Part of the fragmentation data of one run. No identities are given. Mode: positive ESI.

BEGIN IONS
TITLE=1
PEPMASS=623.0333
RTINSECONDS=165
125.9914 10
186.9636 6
267.9413 7
269.9373 13
274.9340 6
287.9460 7
289.9431 17
290.9276 9
291.9390 10
311.9491 8
329.9583 7
331.9546 25
333.9509 8
351.9597 19
353.9561 10
373.9654 8
393.9706 44
395.9648 8
413.9764 25
415.9735 22
455.9869 28
457.9823 9
475.9942 27
477.9902 43
540.0066 85
541.0085 9
558.0177 24
623.0318 100
END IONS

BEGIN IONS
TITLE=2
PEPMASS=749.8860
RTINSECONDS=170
86.0604 1
89.1076 2
131.0814 1
247.1761 8
248.1779 2
334.2090 9
335.2109 2
359.1201 1
465.2302 7
466.2332 2
489.1880 1
560.2669 1
649.3062 1
655.2518 2
673.2621 1
687.3650 1
719.3909 2
725.3436 1
737.4025 100
738.4044 47
739.4070 15
740.4084 4
743.3530 2
END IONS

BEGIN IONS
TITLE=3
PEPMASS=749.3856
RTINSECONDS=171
72.0812 2
86.0605 2
89.1075 3
131.0820 1
229.1654 1
247.1768 8
248.1790 1
273.1812 1
316.1974 1
334.2094 9
335.2093 2
465.2318 7
466.2332 2
489.1883 2
649.3066 1
655.2507 2
687.3610 1
719.3922 2
737.4035 100
738.4057 47
739.4088 14
740.4105 4
743.3497 2
END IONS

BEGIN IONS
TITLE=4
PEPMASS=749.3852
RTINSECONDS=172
72.0809 2
86.0604 2
89.1080 3
131.0813 2
247.1770 9
248.1783 2
273.1817 1
334.2088 11
335.2115 2
359.1208 1
377.1331 2
441.1926 2
465.2317 8
466.2336 3
489.1896 3
491.2374 1
577.2967 1
595.3058 1
649.3068 1
655.2542 2
673.2621 1
719.3940 2
737.4031 100
738.4062 49
739.4081 16
740.4166 4
741.4156 1
743.3484 2
END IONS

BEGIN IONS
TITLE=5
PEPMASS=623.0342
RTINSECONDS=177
125.9919 10
186.9633 7
269.9372 10
274.9322 8
287.9488 8
289.9428 20
290.9265 11
291.9380 10
309.9515 7
311.9483 9
329.9597 7
331.9538 27
351.9606 17
352.9463 7
353.9567 10
373.9657 8
393.9705 46
395.9667 9
413.9773 29
415.9731 23
455.9872 28
457.9852 9
475.9938 38
477.9895 44
540.0065 78
541.0113 8
558.0172 30
623.0315 100
END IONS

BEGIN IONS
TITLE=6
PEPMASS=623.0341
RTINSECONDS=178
125.9912 8
269.9377 12
274.9319 7
287.9479 7
289.9432 16
290.9283 10
291.9384 10
311.9482 7
329.9581 11
331.9536 26
333.9504 9
349.9639 7
351.9601 17
352.9456 7
353.9565 11
373.9664 7
393.9703 44
395.9662 6
413.9774 27
415.9721 23
455.9879 30
457.9837 8
475.9946 31
477.9902 46
540.0069 73
541.0106 9
558.0177 28
623.0321 100
END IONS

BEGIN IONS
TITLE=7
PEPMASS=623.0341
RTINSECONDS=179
125.9915 12
186.9637 6
269.9377 10
274.9323 8
287.9487 9
289.9436 16
290.9278 12
291.9386 10
311.9475 8
329.9576 7
331.9541 23
333.9482 7
351.9605 16
352.9467 7
353.9559 8
373.9651 9
393.9707 37
395.9673 7
413.9771 26
415.9741 18
455.9891 28
457.9830 7
475.9943 30
477.9897 39
540.0073 76
541.0085 10
558.0171 27
623.0309 100
END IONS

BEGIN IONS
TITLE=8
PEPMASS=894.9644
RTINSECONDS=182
291.1923 6
737.4028 100
738.4043 47
739.4078 16
740.4125 4
761.3611 94
762.3628 43
763.3638 12
END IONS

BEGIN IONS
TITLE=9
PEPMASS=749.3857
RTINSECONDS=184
72.0807 2
86.0604 2
89.1075 3
131.0813 1
247.1767 7
334.2094 9
335.2107 2
404.2016 1
465.2326 6
466.2338 1
489.1902 2
649.3067 1
655.2518 2
719.3935 1
737.4036 100
738.4066 45
739.4083 15
740.4109 4
743.3538 2
END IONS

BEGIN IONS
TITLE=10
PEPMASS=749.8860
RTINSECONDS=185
72.0816 1
86.0604 1
89.1075 2
131.0811 1
229.1654 1
247.1770 7
248.1777 1
334.2087 7
335.2108 2
465.2307 6
466.2313 2
489.1886 2
595.3048 1
649.3058 2
655.2509 2
687.3585 1
719.3916 1
737.4031 100
738.4050 48
739.4078 16
740.4114 4
743.3521 2
END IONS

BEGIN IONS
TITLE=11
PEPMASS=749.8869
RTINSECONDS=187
72.0810 1
86.0605 1
89.1079 2
131.0824 2
247.1767 7
273.1802 1
334.2085 8
335.2114 2
377.1306 1
465.2315 6
466.2325 2
489.1900 2
595.3013 1
649.3063 1
655.2524 2
719.3951 2
737.4028 100
738.4053 47
739.4084 15
740.4097 4
743.3496 2
744.3461 1
END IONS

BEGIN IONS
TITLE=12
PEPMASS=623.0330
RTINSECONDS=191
125.9919 10
186.9632 7
269.9370 12
274.9327 9
287.9480 7
289.9425 13
290.9269 11
291.9387 8
309.9514 7
311.9468 6
329.9587 7
331.9533 23
333.9498 7
351.9593 17
353.9553 8
373.9651 7
393.9705 38
395.9667 8
413.9775 24
415.9734 19
455.9882 25
457.9832 8
475.9945 30
477.9901 38
540.0070 73
541.0073 9
558.0170 28
623.0312 100
END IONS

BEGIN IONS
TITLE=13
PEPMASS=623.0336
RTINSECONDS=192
125.9916 11
186.9631 7
248.9808 7
269.9373 14
274.9328 8
287.9484 8
289.9436 20
290.9286 10
291.9391 11
311.9478 9
331.9542 25
333.9509 8
349.9644 8
351.9607 19
353.9562 9
373.9654 9
393.9721 40
395.9667 9
413.9769 25
415.9735 20
455.9885 29
457.9848 7
475.9939 34
477.9900 43
540.0060 78
541.0103 10
558.0179 31
623.0317 100
END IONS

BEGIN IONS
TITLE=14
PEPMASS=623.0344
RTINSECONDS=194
125.9925 9
248.9811 7
267.9415 8
269.9378 11
274.9323 7
289.9432 17
290.9276 10
291.9388 9
311.9494 7
329.9589 7
331.9548 27
333.9503 9
351.9608 22
352.9449 7
353.9566 11
373.9643 8
393.9713 42
395.9680 8
413.9776 25
415.9733 23
455.9883 26
457.9830 9
475.9947 34
477.9905 43
540.0070 72
541.0081 10
558.0175 25
623.0317 100
END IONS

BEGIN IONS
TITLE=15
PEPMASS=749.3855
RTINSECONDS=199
72.0815 2
86.0606 2
89.1080 2
131.0813 1
200.1402 1
247.1765 7
273.1819 2
334.2091 7
335.2105 2
465.2311 6
466.2321 2
489.1884 2
655.2548 2
719.3934 2
737.4021 100
738.4047 44
739.4070 15
740.4080 4
743.3536 2
END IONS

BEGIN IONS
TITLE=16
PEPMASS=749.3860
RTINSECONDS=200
72.0809 3
86.0604 2
89.1086 3
131.0826 2
200.1405 2
244.1649 2
247.1762 8
248.1792 1
334.2086 8
335.2099 2
465.2310 7
466.2337 2
489.1902 2
655.2526 2
719.3943 2
737.4026 100
738.4055 48
739.4085 15
740.4083 4
743.3507 2
END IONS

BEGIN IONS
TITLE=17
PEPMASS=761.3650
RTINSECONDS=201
131.0814 2
247.1770 8
340.1564 3
399.2214 3
441.1949 5
443.1837 2
471.1787 2
489.1874 4
669.3488 3
707.3240 3
737.4007 3
743.3522 2
761.3604 100
END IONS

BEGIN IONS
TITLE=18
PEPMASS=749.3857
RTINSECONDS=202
72.0813 1
86.0604 2
89.1078 2
131.0825 2
200.1390 2
244.1681 1
247.1772 7
248.1806 2
334.2090 9
335.2111 2
465.2319 5
466.2330 2
489.1880 2
655.2498 2
719.3961 2
737.4034 100
738.4058 47
739.4072 16
740.4097 5
743.3497 2
END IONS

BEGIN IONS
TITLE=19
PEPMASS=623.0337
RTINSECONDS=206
125.9920 11
131.0820 7
267.9399 7
269.9377 9
274.9324 7
289.9435 17
290.9273 11
291.9393 11
311.9467 7
331.9535 27
333.9485 8
351.9606 15
353.9564 9
373.9660 7
393.9714 43
395.9682 8
411.9823 7
413.9771 24
415.9727 23
455.9873 33
457.9832 9
475.9930 33
477.9895 44
540.0063 82
541.0112 12
558.0179 25
621.3061 11
623.0316 100
END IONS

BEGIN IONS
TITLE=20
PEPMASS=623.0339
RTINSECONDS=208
125.9918 10
267.9411 7
269.9383 11
287.9500 8
289.9443 14
290.9279 11
291.9386 10
311.9487 9
329.9573 7
331.9549 22
333.9497 9
351.9606 18
353.9542 10
373.9641 8
391.9768 7
393.9710 41
395.9655 8
413.9774 27
415.9752 23
455.9868 25
457.9846 10
475.9945 34
477.9889 48
540.0072 79
541.0060 10
558.0166 29
621.3110 12
623.0323 100
END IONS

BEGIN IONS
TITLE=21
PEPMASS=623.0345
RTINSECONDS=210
125.9921 9
131.0824 12
186.9642 7
267.9430 6
269.9373 11
274.9315 8
287.9472 8
289.9442 17
290.9277 10
291.9399 8
311.9492 6
331.9542 24
333.9508 8
351.9609 15
353.9565 9
373.9647 7
393.9705 37
413.9779 23
415.9733 21
455.9875 28
457.9848 7
475.9952 28
477.9888 44
540.0062 76
541.0107 8
558.0172 29
621.3098 10
623.0320 100
END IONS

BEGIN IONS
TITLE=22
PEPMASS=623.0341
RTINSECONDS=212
86.0605 9
125.9919 12
131.0821 14
269.9377 12
274.9331 8
289.9433 16
290.9285 12
309.9539 7
329.9577 11
331.9534 23
333.9505 8
351.9604 18
352.9461 7
353.9547 10
373.9649 7
393.9714 39
413.9772 28
415.9747 19
455.9877 30
457.9844 8
475.9947 35
477.9896 44
478.9902 7
540.0070 79
541.0093 10
558.0169 29
621.3087 16
623.0312 100
END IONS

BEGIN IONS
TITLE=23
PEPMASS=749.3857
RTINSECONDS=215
86.0600 3
200.1386 7
244.1668 3
247.1773 9
334.2098 8
465.2312 7
737.4025 100
738.4037 45
739.4080 15
740.4094 4
747.3535 4
END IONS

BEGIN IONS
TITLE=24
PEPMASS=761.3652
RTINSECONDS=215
72.0816 3
89.1082 3
136.0629 5
247.1769 9
334.2074 3
340.1573 4
358.1685 3
489.1877 3
655.2516 3
737.4017 11
761.3602 100
END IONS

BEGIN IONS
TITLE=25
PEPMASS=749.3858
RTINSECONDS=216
200.1404 7
244.1664 4
247.1770 9
334.2084 7
465.2321 5
737.4030 100
738.4055 45
739.4066 14
747.3553 6
END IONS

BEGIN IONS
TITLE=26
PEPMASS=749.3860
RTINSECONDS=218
72.0807 4
131.0826 3
200.1394 10
244.1656 6
247.1776 12
334.2082 8
465.2292 5
737.4025 100
738.4044 46
739.4069 16
747.3572 6
END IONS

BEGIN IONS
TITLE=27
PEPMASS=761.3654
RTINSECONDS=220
70.0655 3
226.1189 5
247.1773 8
331.1620 7
737.4019 11
738.4048 6
761.3608 100
END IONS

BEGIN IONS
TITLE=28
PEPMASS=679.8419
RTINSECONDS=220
131.0823 35
159.0765 39
191.0666 9
218.1138 20
219.0610 7
247.1769 12
255.1327 7
291.1923 6
331.1262 8
334.2063 14
349.1362 13
465.2309 10
621.2723 100
622.2741 37
623.2770 11
END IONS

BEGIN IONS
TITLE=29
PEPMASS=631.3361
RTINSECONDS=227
70.0657 7
72.0809 1
86.0607 2
86.0974 2
89.1079 2
115.0874 1
129.1021 1
130.0501 2
131.0807 1
147.0767 12
222.1230 1
226.1199 2
227.1033 5
240.1351 4
244.1296 100
245.1318 13
246.1349 2
247.1786 2
291.1917 3
334.2097 2
359.2078 1
387.2034 2
391.1971 3
465.2289 2
525.2667 20
526.2688 5
631.3275 10
END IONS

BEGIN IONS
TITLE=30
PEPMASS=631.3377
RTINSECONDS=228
70.0651 6
86.0597 2
86.0967 2
89.1074 1
114.0553 1
115.0867 1
129.1022 1
130.0502 2
131.0815 2
147.0766 11
222.1240 1
226.1179 2
227.1029 5
240.1357 2
244.1291 100
245.1320 12
246.1339 2
247.1766 3
291.1912 4
334.2094 4
369.1914 2
387.2014 2
391.1960 2
465.2329 2
525.2658 24
526.2678 6
527.2712 1
END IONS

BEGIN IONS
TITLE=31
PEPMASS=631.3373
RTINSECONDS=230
70.0654 7
72.0810 1
86.0612 3
86.0963 2
89.1083 3
115.0872 1
129.1022 1
130.0500 3
131.0822 3
147.0764 13
227.1035 5
240.1339 2
244.1292 100
245.1324 12
247.1776 3
291.1917 7
334.2091 4
369.1952 2
387.2035 2
391.1976 2
465.2277 2
525.2652 25
526.2671 7
END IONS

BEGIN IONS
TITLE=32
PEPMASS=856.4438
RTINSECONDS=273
70.0655 4
86.0962 2
127.0871 2
155.0818 12
185.1650 2
186.1240 16
197.1294 2
213.1595 3
214.1188 8
243.1333 3
247.1290 6
256.1297 6
284.1240 93
285.1271 12
300.1560 6
301.1549 2
369.2137 24
370.2162 5
383.1931 3
397.2084 53
398.2115 9
399.2223 3
468.2814 6
496.2779 11
497.2792 3
643.3293 14
644.3337 4
856.4385 100
END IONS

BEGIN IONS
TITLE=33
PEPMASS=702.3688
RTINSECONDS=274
70.0656 3
72.0808 3
110.0968 3
114.0548 2
131.0818 8
139.1232 3
159.0764 18
166.1339 6
167.1183 27
168.1211 2
184.1446 71
185.1471 10
191.0674 2
229.1553 3
253.1661 9
254.1513 3
271.1770 33
272.0891 3
272.1786 7
283.1666 2
308.2329 2
384.1881 2
402.1988 8
428.2131 4
459.2636 2
560.2689 3
684.3568 3
702.3660 100
END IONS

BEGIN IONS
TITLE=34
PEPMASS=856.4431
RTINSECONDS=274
70.0659 5
86.0969 2
127.0869 2
155.0818 11
186.1236 14
213.1604 3
214.1187 8
229.1544 3
243.1331 4
247.1299 6
256.1297 7
284.1245 94
285.1278 13
300.1563 5
301.1555 3
311.1714 2
369.2134 29
370.2175 4
383.1924 3
397.2087 50
398.2118 9
399.2222 2
468.2834 6
496.2771 12
497.2798 3
643.3295 15
644.3332 4
856.4397 100
END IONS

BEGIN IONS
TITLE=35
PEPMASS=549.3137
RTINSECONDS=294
68.0500 3
70.0656 3
86.0605 2
86.0970 1
99.0807 4
113.0711 2
114.0551 17
115.0569 1
116.0706 2
130.0493 1
131.0817 22
132.0831 2
159.0766 26
160.0787 3
177.0871 26
178.0886 2
200.1394 2
229.1545 8
257.1509 2
275.1602 100
276.1627 16
277.1660 3
326.2078 9
END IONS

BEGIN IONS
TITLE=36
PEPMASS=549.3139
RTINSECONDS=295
68.0501 3
70.0655 3
86.0602 2
86.0970 1
99.0806 4
113.0710 2
114.0551 18
115.0573 1
116.0705 2
131.0817 22
132.0825 2
159.0767 22
160.0788 2
177.0873 26
178.0895 2
200.1389 1
229.1549 5
257.1510 2
275.1602 100
276.1628 15
277.1661 3
326.2078 7
END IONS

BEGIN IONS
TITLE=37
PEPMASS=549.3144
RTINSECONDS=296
68.0499 3
70.0658 2
86.0605 2
99.0810 3
113.0710 2
114.0551 16
115.0577 1
116.0705 2
131.0816 22
132.0826 2
159.0765 23
160.0783 2
177.0876 26
178.0889 2
229.1556 4
257.1502 2
275.1601 100
276.1631 14
277.1664 3
326.2077 6
END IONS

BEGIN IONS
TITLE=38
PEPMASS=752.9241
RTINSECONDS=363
70.0652 13
173.1291 6
197.1287 3
201.1235 3
215.1388 100
216.1416 9
226.1181 17
230.1142 6
296.1973 5
308.1942 5
316.1866 12
340.1616 25
341.1660 4
344.1804 3
360.1909 11
425.2491 5
453.2468 15
454.2467 4
522.2690 3
537.3016 3
540.2824 4
545.2924 4
638.3528 5
653.3600 51
654.3627 19
655.3622 4
744.4139 4
752.9212 49
END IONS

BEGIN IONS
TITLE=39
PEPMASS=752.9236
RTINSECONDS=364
70.0653 14
173.1279 5
199.1068 3
215.1389 100
216.1415 10
226.1187 17
230.1138 7
275.1978 3
296.1982 4
308.1987 4
316.1865 10
340.1614 26
341.1647 5
357.1893 4
360.1924 12
409.2431 4
425.2517 8
426.2394 5
453.2456 18
454.2453 4
537.3019 4
545.2926 4
638.3505 7
653.3621 57
654.3638 19
655.3669 5
744.4110 3
752.9199 52
END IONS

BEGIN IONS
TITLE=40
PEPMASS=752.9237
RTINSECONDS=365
70.0650 13
173.1286 5
215.1391 100
216.1415 10
226.1184 14
230.1136 6
296.1955 3
308.1964 4
316.1866 13
331.1592 3
340.1613 28
341.1635 4
360.1918 9
409.2445 4
425.2507 8
426.2359 3
453.2458 17
454.2495 5
522.2679 3
537.3044 3
540.2769 4
545.2933 4
638.3505 7
653.3602 55
654.3627 16
655.3639 5
744.4085 3
752.9193 49
END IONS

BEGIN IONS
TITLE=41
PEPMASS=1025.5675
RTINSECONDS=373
70.0653 2
120.0805 2
199.1442 4
245.1138 10
296.1966 2
342.1812 14
343.1852 2
355.1604 6
356.1465 3
359.2085 2
373.1713 3
427.2706 4
455.2650 13
456.2693 4
472.2914 4
486.2719 4
554.3342 2
555.3300 3
583.3237 26
584.3270 9
653.4023 2
682.3943 3
781.4584 6
782.4644 3
827.4276 26
828.4309 13
829.4335 3
1025.5647 100
END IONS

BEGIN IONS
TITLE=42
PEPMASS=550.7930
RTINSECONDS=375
70.0652 27
72.0808 3
86.0968 2
120.0808 2
133.0607 4
136.0760 16
155.0815 13
183.1489 13
211.1437 2
213.0875 8
217.1335 9
229.1551 2
230.1135 100
231.1165 11
235.1444 11
240.1711 3
245.1287 8
252.1346 7
263.1391 12
337.2237 13
338.2274 3
360.1920 2
365.2183 5
399.2039 3
419.7266 7
420.2286 4
507.2603 3
550.7916 9
END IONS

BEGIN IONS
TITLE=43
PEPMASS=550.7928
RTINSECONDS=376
70.0652 34
71.0686 2
72.0808 3
120.0806 2
133.0607 6
136.0756 19
155.0816 15
183.1491 14
211.1441 2
213.0868 9
217.1336 10
230.1134 100
231.1162 10
235.1439 13
236.1472 2
240.1707 4
245.1285 9
252.1341 9
263.1389 11
337.2236 16
338.2264 3
360.1917 3
365.2188 7
399.2034 3
419.7252 6
420.2285 3
507.2584 3
550.7908 7
END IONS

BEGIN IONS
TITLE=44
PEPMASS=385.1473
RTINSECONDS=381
70.0652 15
86.0967 6
116.0701 5
213.0723 8
385.1465 100
END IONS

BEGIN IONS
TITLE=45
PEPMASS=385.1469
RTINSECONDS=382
70.0652 13
116.0704 4
195.0623 5
213.0726 9
281.1000 5
299.1082 6
385.1466 100
END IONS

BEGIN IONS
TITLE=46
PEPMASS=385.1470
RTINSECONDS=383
70.0651 12
72.0810 4
213.0732 10
299.1093 6
385.1465 100
END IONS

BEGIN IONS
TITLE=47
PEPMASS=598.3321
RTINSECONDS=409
152.0328 2
229.1541 2
251.1720 3
296.1469 11
297.1779 4
325.1734 100
326.1761 17
327.1439 2
327.1790 4
END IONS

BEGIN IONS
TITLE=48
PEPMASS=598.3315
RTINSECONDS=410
152.0317 2
229.1545 1
251.1720 2
296.1461 13
297.1516 2
297.1784 5
325.1729 100
326.1756 15
327.1434 2
327.1792 4
END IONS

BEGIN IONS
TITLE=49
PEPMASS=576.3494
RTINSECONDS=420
68.0494 3
86.0600 2
113.0709 2
114.0549 17
116.0702 2
127.1117 5
130.0500 4
131.0814 23
132.0836 2
148.0605 2
150.0759 3
159.0762 24
160.0791 2
177.0869 28
178.0893 2
274.1647 10
275.1680 1
275.1961 3
276.1802 6
285.1814 2
303.1912 100
304.1940 14
305.1973 3
END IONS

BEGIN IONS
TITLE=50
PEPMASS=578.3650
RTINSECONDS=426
68.0496 3
86.0602 3
104.0702 1
113.0710 2
114.0548 18
115.0582 2
116.0704 2
127.1117 6
130.0497 1
131.0814 25
132.0653 2
132.0824 2
150.0761 15
151.0788 1
159.0761 25
160.0780 3
177.0870 29
178.0892 3
274.1653 2
275.1969 3
276.1803 20
277.1838 4
285.1808 2
303.1912 100
304.1936 18
305.1966 4
END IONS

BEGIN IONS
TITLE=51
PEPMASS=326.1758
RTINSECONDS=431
70.9956 16
94.0647 12
95.0717 7
100.0215 17
120.0442 25
128.0528 63
129.0559 9
137.0063 6
144.0475 9
146.0270 94
172.0427 91
173.0457 11
180.0472 16
190.0324 100
191.0352 13
206.0300 7
297.1766 7
326.1763 35
END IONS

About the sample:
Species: Burkholderia cenocepacia
Acquired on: impact II
Run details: strain: K56-2; extract: C18 SPE; genotype: wild type; medium: M9 minimal medium; method: positive mode, impact II
Title: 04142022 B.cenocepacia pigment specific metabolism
